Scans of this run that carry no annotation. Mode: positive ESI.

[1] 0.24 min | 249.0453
strong (>30%): 101.0086 113.0089 119.0190 129.0026 131.0187 137.0262 147.0128 149.0295 155.0183 161.0303 173.0298 185.0306
medium (5-30%): 86.9918 121.0144 132.0207 133.0182 143.0189 145.0328 148.0180 159.0119 171.0132 177.0239

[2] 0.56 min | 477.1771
strong (>30%): 276.0757
medium (5-30%): 218.0700 236.0814 258.0697 277.0793 294.0866 459.1645 477.1747
weak (<5%): 146.0106 164.0236 182.0331 200.0608 242.0993 246.0628 259.0681 260.0691 280.0686 295.0834 329.1031 411.1507 429.1554 460.1632

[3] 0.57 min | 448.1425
strong (>30%): 242.1002
medium (5-30%): 229.0327 243.1028
weak (<5%): 112.0425 224.0912 226.1303 244.1001 276.0749

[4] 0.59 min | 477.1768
strong (>30%): 258.0676 276.0753 294.0865 477.1760
medium (5-30%): 146.0113 218.0712 236.0815 277.0777 295.0907 459.1646
weak (<5%): 128.0028 164.0215 182.0340 200.0551 228.0518 242.0990 246.0619 259.0719 278.0733 347.1116 429.1563 460.1679

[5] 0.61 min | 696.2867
strong (>30%): 477.1763
medium (5-30%): 276.0758 294.0862 459.1668 478.1800
weak (<5%): 258.0655 277.0803 347.1126 388.1260 411.1437 460.1695 479.1797 481.1688

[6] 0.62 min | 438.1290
strong (>30%): 220.1181 276.0750
medium (5-30%): 184.0974 202.1068 221.1209 294.0859
weak (<5%): 90.0552 116.0324 124.0769 142.0822 160.0935 200.0584 203.1094 218.0721 222.1230 228.0527 236.0785 242.1015 258.0680 277.0817 295.0878 318.0841

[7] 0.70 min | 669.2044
strong (>30%): 477.1759 622.0297
medium (5-30%): 276.0753 294.0854 459.1676 478.1780 623.0333
weak (<5%): 258.0709 295.0853 347.1122 411.1425 415.9737 441.1589 477.9883 478.1205 479.1819 481.1668 540.0064 558.0134 624.0396

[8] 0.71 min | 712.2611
strong (>30%): 493.1458
medium (5-30%): 202.1054 274.0358 292.0459 345.0773 346.0815 363.0851 457.1253 458.1309 475.1400 476.1355 491.1573 492.1439 494.1483 495.1497 496.1470
weak (<5%): 256.0264 275.0387 294.0485 364.0870 473.1358 497.1325

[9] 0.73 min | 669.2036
strong (>30%): 477.1755 622.0284
medium (5-30%): 276.0753 478.1766 623.0327
weak (<5%): 258.0660 277.0779 294.0868 347.1139 459.1641 478.1227 479.1754 540.0048 558.0140 624.0343

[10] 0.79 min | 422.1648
strong (>30%): 242.0990 243.0469
medium (5-30%): 203.0545 243.1028 244.0504
weak (<5%): 167.0254 203.0259

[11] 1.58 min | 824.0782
strong (>30%): 203.0528 644.0110
medium (5-30%): 204.0564
weak (<5%): 645.0153

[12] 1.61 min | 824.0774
strong (>30%): 203.0528 644.0125
medium (5-30%): 204.0548 645.0142
weak (<5%): 643.8921 646.0206

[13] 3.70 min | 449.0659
strong (>30%): 202.0169 217.0393
medium (5-30%): 136.0784 149.0129 226.0146 236.0000 338.0127 347.0143 375.0336 384.0324
weak (<5%): 130.9999 208.0040

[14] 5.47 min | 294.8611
strong (>30%): 133.0505 157.0489
medium (5-30%): 111.0062 115.0376 129.0179 139.0032 145.0481 216.1256
weak (<5%): 123.1169

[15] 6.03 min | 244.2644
strong (>30%): 242.2845
medium (5-30%): 130.1591 133.0672 158.1892

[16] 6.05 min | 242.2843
strong (>30%): 242.2848
medium (5-30%): 130.1587 158.1917
weak (<5%): 156.1769

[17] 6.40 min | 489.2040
strong (>30%): 228.9702 246.9789 397.1562 415.1666
medium (5-30%): 131.0023 142.9348 149.0118 167.0236 248.9769 264.9903 311.1257 341.1300 398.1627 399.1490 416.1750 433.1773
weak (<5%): 210.9570

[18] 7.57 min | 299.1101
strong (>30%): 158.1918 186.2210 299.1104
medium (5-30%): 187.2240

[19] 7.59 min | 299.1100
strong (>30%): 158.1916 186.2230 299.1125

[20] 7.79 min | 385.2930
strong (>30%): 385.2921
medium (5-30%): 184.0733 203.0536 236.2398
weak (<5%): 125.0002

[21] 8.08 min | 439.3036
strong (>30%): 379.2832 439.3030
medium (5-30%): 380.2866
weak (<5%): 203.0578

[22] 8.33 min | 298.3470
strong (>30%): 298.3467
medium (5-30%): 256.2628

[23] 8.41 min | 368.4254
strong (>30%): 368.4272
medium (5-30%): 156.1752 256.3009
weak (<5%): 144.1767 254.2894 257.3005

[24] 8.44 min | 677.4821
strong (>30%): 677.4810
medium (5-30%): 203.0530

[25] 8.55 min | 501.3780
strong (>30%): 203.0524 501.3780
medium (5-30%): 173.0219 204.0501 205.0615 499.3972

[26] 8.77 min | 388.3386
strong (>30%): 184.0741
medium (5-30%): 124.9985 236.2364
weak (<5%): 185.0750 237.2421 250.2536

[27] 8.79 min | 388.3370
strong (>30%): 184.0732
medium (5-30%): 86.0973 124.9985 185.0760 236.2373 264.2706
weak (<5%): 237.2464 354.3731

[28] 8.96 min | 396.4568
strong (>30%): 184.0733 396.4572
medium (5-30%): 124.9996 264.2687 284.3291
weak (<5%): 156.1741 250.2517 256.3000 257.3022 265.2726 282.3166 285.3328

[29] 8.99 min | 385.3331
strong (>30%): 184.0726
medium (5-30%): 86.0959 124.9991 203.0515 236.2376 237.2402 264.2693
weak (<5%): 95.0842 185.0762 250.2480 354.3784

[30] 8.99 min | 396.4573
strong (>30%): 184.0737 396.4570
medium (5-30%): 124.9997 156.1754 256.3025 264.2675 265.2734
weak (<5%): 86.0971 184.2083 185.0770 250.2532 284.3264 340.3398

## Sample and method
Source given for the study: food metagenome
Instrument: maXis
Extract: ethanol-water
Material: beverage
Method: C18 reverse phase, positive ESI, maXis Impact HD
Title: GFOP - Food - Plate1-26;28
